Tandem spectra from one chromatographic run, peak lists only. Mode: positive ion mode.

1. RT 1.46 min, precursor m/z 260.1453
180.0888 999,
171.0841 695,
143.1041 225,
244.1159 132,
132.0994 129,
125.0936 86,
198.1128 81,
217.0738 78,
181.0896 74,
199.0628 64

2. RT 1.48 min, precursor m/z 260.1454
180.0887 999,
171.0827 533,
199.0611 130,
217.0713 124,
181.0916 80,
143.1042 67,
125.0930 65,
132.0980 60,
86.0893 53,
162.0723 44

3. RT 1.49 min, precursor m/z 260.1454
180.0893 999,
171.0839 387,
143.1058 115,
132.0974 70,
217.0742 53,
125.0919 52,
199.0590 40,
86.0938 30

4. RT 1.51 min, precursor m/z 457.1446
315.0437 999,
297.0354 555,
298.0395 135,
377.1179 76,
442.2075 67,
149.0593 63,
267.0414 61,
179.0035 58,
295.1489 58,
296.0589 58

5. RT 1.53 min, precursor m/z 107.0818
107.0806 999,
105.0666 224,
79.0502 114,
77.0368 85,
91.0500 51

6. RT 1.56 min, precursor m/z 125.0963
125.0931 999,
84.9528 346,
107.0809 238,
83.0422 179,
108.0376 172,
81.0627 61,
102.0314 61,
105.0636 61,
110.9682 49

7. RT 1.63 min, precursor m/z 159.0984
141.0890 999,
97.0585 186,
113.9607 143,
141.0510 138,
159.0983 133,
98.0677 97,
150.0362 89,
85.0240 74,
111.0603 74,
116.9747 71

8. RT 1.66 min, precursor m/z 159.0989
141.0871 999,
97.0596 231,
159.1024 194,
142.0937 145,
106.9884 118,
128.9405 69,
135.9416 55,
141.0648 51,
124.9988 49,
95.0794 45

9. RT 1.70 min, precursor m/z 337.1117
181.0818 999,
183.0971 70,
182.0836 61,
179.0685 55,
257.0960 53,
335.1951 48,
253.0518 44,
229.0893 41,
285.9912 41

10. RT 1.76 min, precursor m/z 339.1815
337.1051 999,
181.0833 618,
183.0968 115,
182.0848 72

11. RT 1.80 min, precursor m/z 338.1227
181.0819 999,
183.0931 89,
182.0817 35,
179.0656 33

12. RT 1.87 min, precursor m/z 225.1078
225.1100 999,
203.0523 123,
99.0695 76,
180.1240 76,
181.8064 76,
223.0860 73,
208.0684 68,
183.0994 66,
200.9598 66,
161.0924 63

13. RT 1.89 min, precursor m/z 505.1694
505.1656 999,
337.1052 752,
261.1118 109,
348.1179 106,
265.0600 104,
185.0494 96,
262.0889 92,
383.0268 92,
308.1383 82,
338.1309 82

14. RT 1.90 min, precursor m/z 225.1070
225.1082 999,
192.0632 119,
202.0360 119,
179.0754 104,
95.0797 101,
200.9719 87,
191.0673 79,
169.0176 77,
161.9895 74,
194.0539 74

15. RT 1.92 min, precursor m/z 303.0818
151.0348 999,
137.0557 915,
285.0798 549,
181.0506 458,
189.0838 396,
258.1136 366,
139.0305 358,
217.0481 305,
183.0880 290,
163.0379 252

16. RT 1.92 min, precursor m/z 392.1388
303.0830 999,
304.0973 184,
233.0831 111,
139.0344 99,
230.1292 91,
151.0374 89,
285.0711 73,
290.1246 69,
276.0348 67,
139.0140 65

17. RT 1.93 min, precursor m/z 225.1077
225.1094 999,
137.0558 93,
164.0175 79,
201.0071 79,
139.0371 65,
146.0549 59,
190.0249 59,
171.0608 54,
107.0842 50,
209.1708 50

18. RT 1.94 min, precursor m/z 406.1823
183.1126 999,
211.1012 172,
265.1125 172,
326.1426 161,
301.1328 158,
84.0406 155,
298.1377 155,
139.0341 118,
110.0809 111,
237.0720 108

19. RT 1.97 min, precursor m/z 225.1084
225.1070 999,
119.0469 114,
183.0581 105,
209.1429 78,
207.1029 73,
191.0383 71,
172.0000 66,
127.0332 64,
100.9382 62,
207.1413 48

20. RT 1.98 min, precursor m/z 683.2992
683.2998 999,
365.1358 419,
366.1427 247,
337.1080 149,
338.1109 140,
285.1195 85,
151.0392 80,
237.0916 67,
367.1466 65,
508.2505 60

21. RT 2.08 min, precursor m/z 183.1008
183.0982 999,
165.0878 610,
125.0558 322,
137.0928 187,
155.1061 153,
99.0403 94,
95.0795 89,
159.9654 78,
97.0564 74,
123.0768 53

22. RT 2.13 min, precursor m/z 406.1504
303.0852 999,
304.0891 242,
151.0372 240,
104.0656 143,
305.0976 60,
406.1457 54,
147.0408 47,
199.0734 45,
237.1130 43,
397.1871 41

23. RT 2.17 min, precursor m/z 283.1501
283.1523 999,
133.0819 154,
89.0530 74,
265.1368 73,
281.1506 57,
139.0730 34,
167.0670 34,
259.0602 33,
195.0936 29,
106.0236 25

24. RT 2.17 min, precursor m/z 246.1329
132.0256 999,
86.0910 330,
85.0225 159,
86.0171 99,
139.1132 95,
246.1350 95,
156.2020 85,
104.0298 70,
111.0779 70,
170.1074 66

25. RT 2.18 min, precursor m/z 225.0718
225.0724 999,
223.0950 82,
167.0669 76,
207.0969 74,
99.0382 71,
153.0485 62,
170.1723 60,
88.0424 55,
167.1085 54,
181.1210 54

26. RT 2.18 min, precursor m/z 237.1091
237.1104 999,
191.2373 101,
221.1312 96,
221.0826 94,
161.0997 86,
152.1159 76,
121.0610 73,
164.0583 73,
219.1370 68,
177.0844 66

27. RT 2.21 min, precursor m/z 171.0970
171.0963 999,
153.0879 113,
93.0665 85,
111.0782 76,
107.0807 69,
151.0648 65,
128.0394 60,
159.0278 57,
152.1405 53,
127.0350 46

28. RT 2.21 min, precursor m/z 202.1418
156.1355 999,
202.1396 572,
140.1035 222,
158.1154 110,
165.0819 103,
123.0739 59,
183.1079 59,
112.1064 57,
184.1349 54,
141.1055 51

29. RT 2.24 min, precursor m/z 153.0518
153.0518 999,
125.0539 375,
139.0369 176,
110.0291 166,
126.0945 103,
107.0805 73,
113.0510 71,
109.0613 65,
79.0489 62,
124.1182 60

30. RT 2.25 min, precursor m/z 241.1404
241.1407 999,
189.1255 52,
139.0679 46,
218.0125 44,
210.0368 39,
237.0517 39,
169.0712 37,
196.1796 37,
234.0957 37,
85.0479 34

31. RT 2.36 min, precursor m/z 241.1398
241.1379 999,
126.0506 472,
197.1242 62,
181.0792 57,
223.1013 47,
149.0946 44,
225.1543 40,
207.1418 36,
81.0643 32,
127.0561 32

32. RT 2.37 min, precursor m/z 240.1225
240.1215 999,
126.0496 152,
223.1087 68,
163.0762 23,
128.0679 18,
203.1064 18,
165.0848 18,
227.0952 17,
164.0699 16,
224.1154 15

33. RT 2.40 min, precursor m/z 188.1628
188.1639 999,
123.0774 968,
169.0849 483,
141.0880 325,
151.0712 278,
95.0801 188,
124.0809 136,
81.0636 118,
101.0189 74,
105.0650 43

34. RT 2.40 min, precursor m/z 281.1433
139.0460 999,
265.1379 893,
247.1306 394,
279.1153 250,
215.0514 222,
263.1153 222,
219.0984 216,
279.1791 216,
187.0906 200,
205.0275 200

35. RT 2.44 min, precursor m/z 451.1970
347.1490 999,
281.1319 919,
348.1529 663,
283.1498 575,
317.0980 447,
345.1247 431,
149.0590 407,
325.1457 407,
421.1940 407,
227.0737 399

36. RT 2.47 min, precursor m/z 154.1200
154.1209 999,
125.0552 116,
120.0191 86,
111.0787 65,
113.9574 63,
135.0799 56,
136.0813 51,
109.0990 49,
93.0280 46,
96.0792 46

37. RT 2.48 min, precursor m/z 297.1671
297.1664 999,
295.1128 155,
295.1480 105,
107.0490 96,
279.0801 77,
122.0961 71,
143.1006 69,
219.0512 69,
281.1366 69,
279.1523 67

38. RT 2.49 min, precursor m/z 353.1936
353.1930 999,
351.1816 197,
141.0880 64,
335.1854 64,
351.0679 60,
334.1577 58,
176.1436 51,
181.0883 49,
310.1340 47,
235.0813 44

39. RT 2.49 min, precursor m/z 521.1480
457.1498 999,
521.1486 667,
126.1242 496,
459.1476 305,
458.1520 222,
127.1260 73,
281.1357 37,
460.1567 32,
289.1688 30

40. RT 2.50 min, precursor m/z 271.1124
271.1145 999,
156.0097 110,
251.1264 72,
207.1337 54,
226.1748 45,
158.9751 41,
149.0605 39,
186.0797 38,
198.1099 37,
225.0770 35

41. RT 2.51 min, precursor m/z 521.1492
457.1503 999,
521.1503 808,
126.1239 786,
459.1469 403,
458.1521 330,
337.1056 131,
281.1376 115,
309.1331 100,
460.1548 91,
307.1146 69

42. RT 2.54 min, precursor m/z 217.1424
217.1413 999,
125.0912 440,
97.0966 320,
189.0857 268,
201.0876 201,
83.0906 177,
187.0741 163,
129.0667 158,
175.0750 153,
89.0748 143

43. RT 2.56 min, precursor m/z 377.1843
377.1848 999,
126.1250 833,
149.0619 105,
233.1203 57,
127.1236 56,
361.1827 56,
195.1021 48,
217.0836 47,
181.0851 42,
279.1908 41

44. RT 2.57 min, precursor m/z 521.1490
457.1509 999,
126.1238 476,
521.1489 392,
459.1490 286,
458.1534 199,
127.1280 67,
460.1570 38,
359.1724 35

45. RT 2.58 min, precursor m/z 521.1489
457.1504 999,
521.1486 560,
126.1241 373,
459.1486 286,
458.1541 217,
460.1516 67,
359.1766 41,
127.1287 37,
337.1074 35

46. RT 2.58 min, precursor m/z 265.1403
265.1377 999,
207.0988 283,
249.1056 122,
249.1482 59,
95.0453 54,
159.0806 52,
121.0614 41,
183.1365 41,
105.0316 33,
205.0825 32

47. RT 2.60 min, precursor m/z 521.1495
457.1510 999,
126.1238 484,
521.1484 358,
459.1469 304,
458.1552 148,
265.1455 34,
460.1489 34,
337.1045 32,
249.1090 31,
281.1319 30

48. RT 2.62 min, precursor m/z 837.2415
285.0203 999,
287.0172 358,
156.0088 152,
286.0233 150,
249.1113 143,
267.1221 52,
288.0184 46

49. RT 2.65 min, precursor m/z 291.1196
291.1210 999,
248.1640 205,
239.0621 105,
153.0895 70,
177.0733 60,
275.1418 60,
133.0985 50,
187.0426 48,
148.0724 47,
195.1381 45

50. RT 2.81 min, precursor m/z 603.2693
415.1642 999,
416.1689 173,
291.1201 164,
263.0791 121,
245.0678 80,
433.1727 75,
457.1864 48,
292.1228 43,
284.0768 43,
365.1359 41

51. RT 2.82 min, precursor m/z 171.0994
97.0968 999,
125.0921 842,
83.0795 260,
79.0475 106,
107.0784 93,
143.1012 86,
126.0939 63,
109.0952 59,
153.0870 57,
171.0965 57

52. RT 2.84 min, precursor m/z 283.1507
283.1510 999,
183.0982 123,
99.0352 73,
155.1046 66,
143.1054 63,
245.1572 57,
193.1295 53,
281.1334 48,
267.1998 43,
109.0961 40

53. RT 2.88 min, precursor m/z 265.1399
265.1411 999,
249.1114 312,
149.0948 49,
246.1270 44,
263.1285 41,
123.0736 40,
205.0854 37,
173.0570 37,
85.0608 36,
99.0380 34

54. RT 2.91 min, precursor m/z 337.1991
337.1974 999,
335.1888 212,
166.0814 76,
319.1843 55,
225.0763 50,
244.1345 44,
320.1902 44,
320.1237 43,
230.0656 42,
242.1141 42

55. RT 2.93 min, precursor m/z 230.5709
105.0291 999,
215.0203 379,
197.0116 373,
179.0001 208,
150.0593 197,
163.0247 172,
207.0524 167,
149.0573 164,
225.0642 150,
160.9885 134

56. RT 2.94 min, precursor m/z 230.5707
105.0286 999,
215.0220 473,
197.0099 391,
149.0567 273,
178.9990 216,
225.0630 182,
207.0549 162,
163.0262 129,
150.0585 126,
145.0132 99

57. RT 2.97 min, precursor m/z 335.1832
335.1820 999,
333.1666 45,
149.0555 31,
279.1222 27,
150.0610 25,
235.0926 24,
193.1206 22,
291.1461 20,
333.2093 19,
221.0759 17

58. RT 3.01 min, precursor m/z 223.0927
223.0941 999,
176.1054 152,
182.0850 74,
109.0815 54,
206.1162 53,
97.0597 51,
173.0792 50,
205.0874 46,
124.1075 45,
164.0683 45

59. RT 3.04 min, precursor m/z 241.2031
241.2023 999,
159.0722 120,
137.1362 108,
123.1136 92,
194.1479 92,
81.0637 90,
209.0716 90,
99.0763 82,
97.0198 78,
161.1226 76

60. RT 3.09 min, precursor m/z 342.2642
342.2602 999,
163.0722 872,
277.0879 198,
190.0871 179,
305.1839 172,
153.0866 155,
193.0856 120,
143.1018 115,
181.0484 115,
322.1676 115

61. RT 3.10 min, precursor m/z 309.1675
309.1663 999,
307.1834 169,
291.1724 93,
81.0652 71,
245.0426 60,
307.2389 59,
153.0883 48,
205.0759 48,
185.1301 45,
249.1477 42

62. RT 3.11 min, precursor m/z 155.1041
155.1039 999,
95.0809 598,
137.0924 435,
109.0955 419,
85.0227 181,
101.0541 113,
119.0813 107,
91.0495 85,
99.0779 79,
97.0521 56

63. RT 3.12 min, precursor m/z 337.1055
337.1037 999,
335.1822 191,
335.1041 31,
137.0907 17,
205.0444 15,
317.1801 15,
214.9134 14,
249.1019 13,
265.1494 13,
152.0382 13

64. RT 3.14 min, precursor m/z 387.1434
387.1475 999,
337.1112 920,
385.2260 789,
339.1234 754,
369.1289 701,
305.0767 579,
351.2473 579,
309.1764 570,
370.1385 456,
351.2193 447

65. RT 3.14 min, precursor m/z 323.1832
323.1838 999,
249.1429 182,
321.1623 166,
305.1826 105,
271.0604 78,
227.0990 61,
143.1045 56,
154.0966 53,
305.2206 53,
127.0730 52

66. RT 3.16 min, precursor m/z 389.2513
389.2522 999,
183.1339 95,
387.1655 59,
346.2380 54,
217.1073 52,
333.1682 51,
292.1511 48,
259.1084 47,
167.0230 45,
357.1355 45

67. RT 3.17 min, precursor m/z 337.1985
337.1980 999,
335.1814 219,
335.1357 42,
321.2003 17,
165.0720 14,
288.1403 14,
277.1776 13,
113.0553 12,
319.2134 12,
127.0784 12

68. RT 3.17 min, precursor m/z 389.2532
389.2523 999,
387.2414 110,
167.0677 86,
205.1162 76,
387.2045 64,
277.1269 60,
249.0991 56,
387.1367 56,
186.0916 54,
373.2020 51

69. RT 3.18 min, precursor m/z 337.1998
337.1980 999,
335.1830 166,
222.9756 15,
176.0709 15,
237.1052 14,
319.1752 14,
165.0874 13,
207.0953 13,
150.0877 12,
182.0814 12

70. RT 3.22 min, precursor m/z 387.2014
217.0796 999,
387.2007 981,
155.1025 429,
183.1002 310,
299.1675 310,
143.0646 270,
171.1142 265,
370.1566 252,
301.1454 248,
191.0694 243

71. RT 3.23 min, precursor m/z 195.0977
195.0988 999,
135.0836 66,
110.0916 54,
137.0513 50,
147.0659 45,
149.1335 45,
86.0637 40,
123.0327 37,
134.0816 37,
151.0520 37

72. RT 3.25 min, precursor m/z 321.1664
321.1663 999,
319.1533 231,
261.1161 80,
319.1886 76,
203.0660 70,
197.0829 59,
124.0356 44,
123.0379 43,
305.2169 42,
171.1015 40

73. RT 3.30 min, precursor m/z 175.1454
175.1454 999,
143.0704 385,
133.0963 366,
152.0737 204,
134.0768 153,
161.0807 105,
147.0757 99,
164.0858 99,
144.1070 89,
122.0133 80

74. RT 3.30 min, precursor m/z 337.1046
337.1043 999,
335.1820 560

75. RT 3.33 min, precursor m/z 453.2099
451.2658 999,
453.2110 600,
335.1817 183,
393.2217 98,
336.1862 79,
251.1219 48,
450.2281 42,
393.1864 41,
265.1105 39,
433.2545 39

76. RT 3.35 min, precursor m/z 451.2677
451.2672 999,
335.1832 343,
449.2502 324,
393.2246 128,
336.1891 62,
448.2841 60,
333.1718 38,
433.2165 36,
443.1900 35,
225.1065 34

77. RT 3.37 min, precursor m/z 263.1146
261.1096 999,
263.1158 329

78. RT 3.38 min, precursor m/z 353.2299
353.2298 999,
351.2105 134,
125.0919 37,
333.2084 36,
149.1287 34,
209.1171 34,
237.1159 30,
293.1734 27,
336.1827 27,
317.1755 24

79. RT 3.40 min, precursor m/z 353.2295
353.2293 999,
351.2137 254,
351.1761 90,
209.1125 66,
293.1548 47,
121.0600 39,
181.1093 39,
334.1783 37,
183.1016 36,
121.0947 32

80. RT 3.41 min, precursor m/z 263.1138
261.1085 999,
263.1161 273

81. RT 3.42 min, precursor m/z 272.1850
155.1041 999,
138.0920 263,
107.0825 209,
118.0799 190,
119.0815 180,
137.0937 164,
151.0721 135,
135.0841 132,
199.1460 109,
209.1980 109

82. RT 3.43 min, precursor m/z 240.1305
163.0731 999,
105.0290 186,
117.0870 121,
164.0758 82

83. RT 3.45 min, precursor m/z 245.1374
245.1366 999,
125.0934 236,
189.1089 233,
227.1292 187,
171.1011 181,
185.1509 132,
97.0954 115,
209.1021 104,
177.0849 98,
85.0606 86

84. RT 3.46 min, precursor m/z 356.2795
356.2796 999,
143.1082 266,
353.2650 167,
149.0512 153,
263.0815 139,
309.1896 136,
146.0740 130,
281.1837 127,
147.0731 121,
164.0749 118

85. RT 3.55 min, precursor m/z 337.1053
337.1041 999,
335.1818 135,
317.1847 20,
193.0817 20,
222.0762 19,
302.1394 19,
323.1246 16,
113.0572 15,
172.0742 15,
306.1248 15

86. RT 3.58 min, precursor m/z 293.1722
293.1713 999,
123.0377 726,
235.1265 211,
183.0968 207,
151.1102 196,
177.0859 194,
184.0966 95,
93.0645 93,
159.1136 91,
161.0930 87

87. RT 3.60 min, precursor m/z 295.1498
295.1527 999,
293.1710 407,
209.1160 340,
277.2086 131,
125.0885 109,
99.0755 105,
210.1232 105,
273.1314 103,
165.0903 99,
123.0389 97

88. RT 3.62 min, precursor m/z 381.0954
381.0957 999,
233.0777 311,
379.2137 223,
365.2312 83,
137.0930 69,
123.0770 64,
125.0937 63,
379.1631 54,
234.0828 53,
151.0757 51

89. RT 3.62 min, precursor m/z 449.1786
449.1778 999,
447.2679 140,
241.1446 134,
429.2505 103,
227.1279 65,
133.0614 64,
333.0921 60,
411.2377 57,
259.1528 36,
430.2512 30

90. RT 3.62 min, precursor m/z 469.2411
469.2436 999,
467.2340 192,
467.2638 170,
466.2609 100,
448.2748 88,
195.0981 84,
466.2290 84,
209.1168 81,
261.1171 79,
192.1055 75

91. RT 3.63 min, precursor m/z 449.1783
449.1792 999,
333.0952 73,
429.2490 71,
447.2281 63,
447.2745 63,
411.2376 28,
227.1258 26,
241.1396 25,
133.0615 22,
245.1388 20

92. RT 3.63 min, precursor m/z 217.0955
217.0980 999,
177.0826 100,
185.0743 100,
194.0838 100,
133.0990 97,
165.0655 94,
175.1452 91,
184.0896 91,
199.1203 88,
130.9967 82

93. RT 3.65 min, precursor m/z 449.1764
449.1802 999,
149.0557 917,
149.0200 361,
447.2342 237,
193.0845 221,
447.2683 166,
150.0618 123,
89.0551 108,
194.0823 64,
433.2682 60

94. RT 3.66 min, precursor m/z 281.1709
281.1692 999,
265.2163 78,
211.0779 73,
239.1009 67,
227.0613 64,
263.1648 64,
212.1199 63,
223.0331 57,
200.0816 55,
238.0161 54

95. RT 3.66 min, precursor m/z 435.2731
435.2722 999,
433.2552 284,
433.2212 141,
319.1830 40,
415.2712 35,
231.1296 25,
417.2316 25,
249.1386 22,
302.1410 21,
123.0392 21

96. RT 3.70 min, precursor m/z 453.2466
453.2460 999,
451.2693 699,
309.1526 116,
450.3226 105,
163.0757 102,
295.1798 95,
391.2424 80,
435.2701 80,
193.1230 76,
207.1352 75

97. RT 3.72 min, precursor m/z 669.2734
669.2767 999,
353.0972 357,
609.2525 307,
337.1029 293,
549.2378 130,
667.3787 126,
667.3244 108,
227.1418 83,
338.1109 67,
354.1040 57

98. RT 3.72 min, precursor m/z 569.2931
569.2925 999,
566.3712 350,
567.3116 278,
567.3790 260,
381.1912 111,
567.2540 82,
293.1331 47,
99.0772 43,
356.1506 43,
533.3560 42

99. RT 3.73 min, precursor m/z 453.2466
453.2470 999,
451.2645 342,
267.1501 26,
433.2554 26,
451.1715 26,
450.2561 23,
261.1061 22,
338.2102 22,
207.0935 21,
351.1382 21

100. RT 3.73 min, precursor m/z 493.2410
493.2427 999,
491.2981 316,
490.2880 91,
143.1047 90,
490.3442 88,
491.3782 58,
183.0962 52,
473.2891 52,
305.1326 46,
337.1899 46

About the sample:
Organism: Homo sapiens
Acquired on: maXis
Clinical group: healthy
Material: skin
Data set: DrugMetabolism
